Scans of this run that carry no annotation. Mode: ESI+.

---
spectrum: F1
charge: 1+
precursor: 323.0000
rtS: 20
peak_mz: [136.0619, 142.9386, 158.1547, 203.0526, 219.9901, 251.0431]
intensity: [33, 100, 3, 41, 3, 3]

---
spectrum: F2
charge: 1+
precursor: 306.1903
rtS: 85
peak_mz: [87.0443, 95.0494, 111.0804, 137.0600, 204.7732, 207.1380, 225.1483, 265.9845, 284.1664, 287.1817]
intensity: [51, 44, 100, 45, 45, 95, 84, 55, 47, 50]

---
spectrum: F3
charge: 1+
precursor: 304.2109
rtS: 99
peak_mz: [97.0647, 109.0644, 183.1007, 203.0597, 205.1223, 223.1315, 240.9126, 241.1432, 253.8818, 296.8559]
intensity: [70, 62, 71, 85, 70, 78, 71, 97, 100, 60]

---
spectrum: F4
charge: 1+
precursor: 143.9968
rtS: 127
peak_mz: [56.9652, 70.0129, 79.0180, 84.9598, 88.0232, 102.9703, 120.0235, 120.9808, 121.9661, 122.0192]
intensity: [13, 12, 82, 100, 49, 24, 5, 11, 25, 27]

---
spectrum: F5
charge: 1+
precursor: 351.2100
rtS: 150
peak_mz: [81.0700, 87.0443, 93.0701, 123.0803, 249.1935, 292.1990, 293.1720, 333.1685, 333.2039, 351.2150]
intensity: [1, 1, 3, 1, 15, 41, 5, 1, 6, 100]

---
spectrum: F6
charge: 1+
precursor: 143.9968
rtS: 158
peak_mz: [56.9652, 62.9294, 70.0128, 79.0180, 84.9598, 88.0232, 102.9702, 120.9808, 121.9661, 122.0192]
intensity: [15, 7, 15, 100, 61, 61, 15, 7, 49, 17]

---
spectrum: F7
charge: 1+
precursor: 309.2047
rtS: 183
peak_mz: [81.0700, 97.0647, 99.0439, 107.0856, 127.1117, 205.1222, 223.1333, 235.1314, 291.1948, 309.2032]
intensity: [23, 21, 40, 20, 20, 41, 29, 27, 34, 100]

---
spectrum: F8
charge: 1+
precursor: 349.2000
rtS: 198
peak_mz: [67.0547, 71.0496, 79.0546, 81.0702, 83.0492, 93.0700, 95.0492, 107.0857, 109.1012, 131.0856]
intensity: [71, 63, 65, 77, 100, 98, 72, 79, 59, 76]

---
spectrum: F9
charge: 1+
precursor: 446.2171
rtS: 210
peak_mz: [69.0338, 83.0492, 85.0285, 111.0441, 119.0856, 129.0546, 133.0648, 135.0804, 147.0652, 149.0597]
intensity: [33, 7, 7, 8, 100, 14, 59, 15, 32, 8]

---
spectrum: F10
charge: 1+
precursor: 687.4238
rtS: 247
peak_mz: [177.0886, 191.1037, 273.1457, 313.1767, 330.1796, 381.2055, 382.2109, 396.2285, 397.2333, 687.4262]
intensity: [22, 11, 100, 22, 23, 40, 22, 71, 13, 55]

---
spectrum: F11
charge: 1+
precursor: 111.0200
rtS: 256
peak_mz: [56.9652, 72.9373, 77.9988, 79.0180, 87.0041, 88.0042, 89.0019, 96.0092, 97.0095, 98.0071]
intensity: [8, 3, 9, 6, 100, 92, 16, 9, 52, 10]

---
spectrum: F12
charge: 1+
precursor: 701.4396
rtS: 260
peak_mz: [247.1306, 273.1454, 339.1937, 365.2087, 370.2120, 381.2046, 396.2274, 397.2310, 547.3384, 701.4386]
intensity: [10, 34, 5, 11, 12, 32, 100, 12, 10, 30]

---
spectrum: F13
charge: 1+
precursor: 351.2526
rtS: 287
peak_mz: [93.0698, 95.0856, 109.1012, 111.0442, 121.1014, 135.1172, 153.0911, 277.2152, 319.2267, 351.2507]
intensity: [25, 34, 32, 34, 27, 28, 25, 68, 83, 100]

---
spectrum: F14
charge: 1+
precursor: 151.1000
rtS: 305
peak_mz: [78.9989, 87.0041, 88.0043, 89.0597, 97.0095, 111.0202, 115.9640, 128.0191, 133.9745, 138.9799]
intensity: [7, 15, 100, 7, 55, 26, 21, 6, 13, 11]

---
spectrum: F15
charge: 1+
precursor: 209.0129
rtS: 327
peak_mz: [80.9481, 82.9451, 84.9598, 117.9595, 135.9702, 149.0711, 150.0663, 166.0973, 168.0766, 185.9977]
intensity: [7, 4, 8, 26, 9, 3, 100, 3, 12, 4]

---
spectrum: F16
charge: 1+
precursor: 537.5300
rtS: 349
peak_mz: [80.9481, 281.2950, 282.2783, 283.2823, 299.3057, 497.2797, 537.5374]
intensity: [3, 26, 100, 9, 21, 6, 5]

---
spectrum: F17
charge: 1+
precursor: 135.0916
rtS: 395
peak_mz: [90.0005, 91.0005, 100.0058, 107.0603, 109.0112, 121.9568, 135.0916]
intensity: [7, 78, 55, 4, 4, 27, 100]

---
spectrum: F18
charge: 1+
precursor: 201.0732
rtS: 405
peak_mz: [70.0654, 77.9119, 87.1026, 94.1050, 150.9105, 161.0697, 161.0942, 201.0733]
intensity: [3, 3, 3, 4, 3, 4, 4, 100]

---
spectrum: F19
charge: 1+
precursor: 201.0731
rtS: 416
peak_mz: [90.9766, 101.0598, 182.2090, 201.0735]
intensity: [23, 4, 3, 100]

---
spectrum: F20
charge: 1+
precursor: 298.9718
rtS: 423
peak_mz: [62.9824, 87.0441, 87.9772, 90.9766, 135.0027, 162.9979, 175.0970, 184.8889, 185.8902, 230.9849]
intensity: [2, 26, 3, 40, 3, 100, 4, 50, 3, 5]

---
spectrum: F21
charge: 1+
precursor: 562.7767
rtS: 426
peak_mz: [70.9322, 90.9767, 124.1668, 158.9642, 194.0154, 226.9515, 470.7421, 537.9503]
intensity: [2, 100, 3, 51, 3, 19, 3, 3]

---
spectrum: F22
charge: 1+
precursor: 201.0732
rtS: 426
peak_mz: [58.0661, 90.9764, 101.0602, 132.9865, 188.9162, 201.0733]
intensity: [3, 30, 4, 2, 3, 100]

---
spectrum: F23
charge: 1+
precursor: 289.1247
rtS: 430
peak_mz: [50.8958, 80.9481, 90.9769, 113.1429, 162.9983, 166.0987, 184.8898, 211.1198, 233.1178, 289.1251]
intensity: [4, 4, 16, 4, 25, 6, 5, 4, 5, 100]

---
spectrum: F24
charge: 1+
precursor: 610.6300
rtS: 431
peak_mz: [80.9480, 281.2937, 282.2782, 283.2821, 299.3048, 309.3264, 310.3092, 311.3136, 327.3368, 565.5670]
intensity: [5, 32, 100, 5, 27, 32, 87, 6, 24, 25]

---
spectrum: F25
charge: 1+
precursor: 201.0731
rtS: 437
peak_mz: [87.9777, 90.9766, 101.0601, 128.1429, 201.0732]
intensity: [2, 23, 3, 2, 100]

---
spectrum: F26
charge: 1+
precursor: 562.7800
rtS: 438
peak_mz: [90.9767, 158.9642, 226.9506, 240.1456, 524.3151]
intensity: [100, 49, 22, 3, 3]

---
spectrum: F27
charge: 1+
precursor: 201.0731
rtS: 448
peak_mz: [67.9580, 90.9766, 101.0596, 132.9874, 201.0734]
intensity: [2, 33, 4, 3, 100]

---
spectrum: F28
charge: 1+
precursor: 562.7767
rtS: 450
peak_mz: [90.9767, 109.8711, 158.9643, 226.9513, 343.2606, 498.9595]
intensity: [100, 2, 46, 21, 2, 2]

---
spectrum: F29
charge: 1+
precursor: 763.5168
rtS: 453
peak_mz: [59.0608, 60.0448, 101.0709]
intensity: [42, 12, 100]

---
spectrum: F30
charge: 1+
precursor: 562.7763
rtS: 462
peak_mz: [83.0319, 90.9767, 158.9642, 174.9837, 226.9519, 351.2834, 533.2910]
intensity: [2, 100, 57, 3, 17, 3, 3]

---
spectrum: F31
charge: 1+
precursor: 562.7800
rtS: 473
peak_mz: [90.9767, 158.9641, 211.7772, 226.9524, 292.9151, 387.4319]
intensity: [100, 52, 2, 18, 3, 2]

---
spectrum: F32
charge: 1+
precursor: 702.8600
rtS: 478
peak_mz: [90.9766, 115.0021, 158.9640, 162.9987, 226.9520, 362.9298, 472.9280, 576.7544, 604.0050, 685.8495]
intensity: [57, 6, 54, 14, 100, 6, 6, 7, 7, 7]

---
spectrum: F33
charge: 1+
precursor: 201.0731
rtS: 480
peak_mz: [90.9766, 132.9880, 201.0734]
intensity: [49, 3, 100]

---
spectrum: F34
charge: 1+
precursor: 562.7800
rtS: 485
peak_mz: [90.9767, 154.8958, 158.9641, 162.9982, 181.1484, 196.9683, 226.9512, 313.1169, 338.0495, 522.8522]
intensity: [100, 4, 61, 4, 3, 3, 25, 3, 3, 3]

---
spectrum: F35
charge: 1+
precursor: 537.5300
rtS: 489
peak_mz: [281.2948, 282.2785, 283.2820, 299.3056, 537.5308]
intensity: [32, 100, 10, 23, 6]

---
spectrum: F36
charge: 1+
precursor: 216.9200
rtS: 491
peak_mz: [80.9480, 90.9767]
intensity: [100, 28]

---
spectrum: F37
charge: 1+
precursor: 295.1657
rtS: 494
peak_mz: [84.9598, 113.9639, 116.9721, 203.8822, 208.8838, 213.8889, 231.8994, 249.8864, 249.9097, 295.1665]
intensity: [32, 11, 10, 11, 28, 18, 100, 12, 28, 16]

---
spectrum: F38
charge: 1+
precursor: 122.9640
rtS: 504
peak_mz: [56.9653, 70.0128, 79.0180, 88.0232]
intensity: [28, 18, 100, 40]

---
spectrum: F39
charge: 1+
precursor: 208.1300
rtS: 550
peak_mz: [84.9598, 102.9701, 120.9809, 125.9863, 143.9970, 149.0600, 184.9538, 184.9695, 203.9386, 208.1337]
intensity: [100, 15, 8, 16, 44, 25, 5, 11, 10, 20]

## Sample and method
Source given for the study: environmental samples
Instrument: Q Exactive
Study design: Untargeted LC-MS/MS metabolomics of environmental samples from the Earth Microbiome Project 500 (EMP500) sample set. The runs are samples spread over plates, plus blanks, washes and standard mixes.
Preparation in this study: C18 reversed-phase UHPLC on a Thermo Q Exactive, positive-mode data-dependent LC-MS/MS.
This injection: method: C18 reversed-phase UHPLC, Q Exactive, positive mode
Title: EMP 500 Metabolomics
